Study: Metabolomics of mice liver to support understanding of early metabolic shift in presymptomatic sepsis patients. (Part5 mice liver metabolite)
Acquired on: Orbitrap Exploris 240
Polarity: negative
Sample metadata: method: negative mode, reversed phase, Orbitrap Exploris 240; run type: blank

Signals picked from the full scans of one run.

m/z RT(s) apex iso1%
433.872 664 2.6e4 -
478.777 664 4.9e4 -
104.929 664 4.3e4 -
344.864 664 2.5e4 -
619.766 665 4.0e4 -
482.811 665 3.4e4 -
154.974 665 3.2e4 -
617.767 665 3.1e4 -
190.923 665 3.1e4 -
193.997 665 2.9e4 -
178.905 665 2.8e4 -
75.009 665 2.7e4 -
210.916 665 2.6e4 -
455.787 665 2.5e4 -
679.706 665 2.5e4 -
200.859 666 1.0e5 -
312.836 666 4.8e4 -
199.851 666 3.5e4 -
115.957 666 3.1e4 -
148.939 666 3.0e4 -
860.676 666 3.0e4 -
102.934 666 8.2e4 -
201.867 666 5.3e4 -
171.947 666 4.6e4 -
452.923 666 4.3e4 -
136.892 666 4.1e4 -
426.829 666 3.4e4 -
349.903 666 3.3e4 -
212.921 667 5.7e4 -
178.961 667 3.5e4 -
187.889 667 3.3e4 -
179.903 667 2.4e4 -
522.776 668 3.5e4 -
598.854 668 3.4e4 -
518.831 668 3.2e4 -
644.850 668 3.1e4 -
488.808 668 2.4e4 -
756.740 668 2.4e4 -
678.796 668 4.2e4 -
248.922 668 3.1e4 -
